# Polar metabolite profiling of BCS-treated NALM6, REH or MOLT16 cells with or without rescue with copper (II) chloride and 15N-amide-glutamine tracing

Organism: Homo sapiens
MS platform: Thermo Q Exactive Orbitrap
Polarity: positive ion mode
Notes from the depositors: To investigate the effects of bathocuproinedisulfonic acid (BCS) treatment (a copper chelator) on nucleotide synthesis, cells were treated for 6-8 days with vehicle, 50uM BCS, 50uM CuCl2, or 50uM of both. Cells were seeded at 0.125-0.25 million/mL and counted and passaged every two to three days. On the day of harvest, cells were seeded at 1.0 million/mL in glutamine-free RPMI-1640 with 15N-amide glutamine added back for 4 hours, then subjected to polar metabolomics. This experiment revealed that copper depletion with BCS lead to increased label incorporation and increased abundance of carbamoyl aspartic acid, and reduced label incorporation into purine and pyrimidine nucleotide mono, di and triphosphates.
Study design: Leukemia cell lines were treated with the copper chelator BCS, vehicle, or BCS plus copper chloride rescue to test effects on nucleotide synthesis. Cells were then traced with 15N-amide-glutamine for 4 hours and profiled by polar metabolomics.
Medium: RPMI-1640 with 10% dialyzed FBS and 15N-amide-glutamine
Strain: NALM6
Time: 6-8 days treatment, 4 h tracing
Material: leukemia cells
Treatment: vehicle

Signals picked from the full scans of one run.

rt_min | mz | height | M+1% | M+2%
0.48 | 124.087 | 2.0e6 | - | -
0.59 | 85.076 | 1.7e6 | 5 | -
0.84 | 85.076 | 1.8e6 | - | -
1.21 | 124.087 | 2.7e6 | 7 | -
1.21 | 85.076 | 2.5e6 | - | -
1.21 | 98.071 | 7.8e5 | 4 | -
1.54 | 124.087 | 1.8e6 | - | -
1.54 | 98.071 | 1.0e6 | - | -
1.54 | 112.087 | 7.5e5 | - | -
1.54 | 137.082 | 6.9e5 | - | -
1.67 | 904.587 | 3.5e6 | 53 | 28
1.67 | 790.555 | 2.2e6 | 46 | -
1.67 | 627.531 | 1.3e6 | 44 | -
1.67 | 838.551 | 1.1e6 | 46 | -
1.67 | 788.539 | 9.2e5 | 41 | -
1.67 | 762.523 | 9.1e5 | 46 | 29
1.67 | 814.556 | 8.7e5 | 52 | 19
1.67 | 836.537 | 8.3e5 | 53 | -
1.67 | 902.571 | 8.0e5 | 62 | -
1.67 | 84.507 | 7.3e5 | - | -
1.69 | 85.076 | 1.7e6 | - | -
1.69 | 902.390 | 1.1e6 | 66 | 23
1.72 | 724.523 | 1.6e6 | - | -
1.72 | 516.426 | 1.6e6 | 33 | -
1.72 | 674.281 | 7.5e5 | 35 | -
1.72 | 488.394 | 7.3e5 | 34 | -
1.74 | 786.595 | 2.7e7 | 48 | -
1.74 | 810.596 | 1.4e7 | 50 | -
1.74 | 808.580 | 1.3e7 | 50 | -
1.74 | 768.583 | 4.7e6 | 47 | -
1.74 | 832.582 | 3.7e6 | 57 | -
1.74 | 794.600 | 3.5e6 | 45 | -
1.74 | 834.597 | 3.4e6 | 50 | -
1.74 | 796.615 | 2.4e6 | 51 | 21
1.74 | 836.606 | 2.1e6 | 42 | -
1.74 | 830.566 | 2.1e6 | 54 | -
1.74 | 792.584 | 1.9e6 | 49 | -
1.74 | 772.578 | 1.7e6 | 52 | -
1.74 | 856.577 | 1.7e6 | 62 | -
1.74 | 858.592 | 1.3e6 | 48 | -
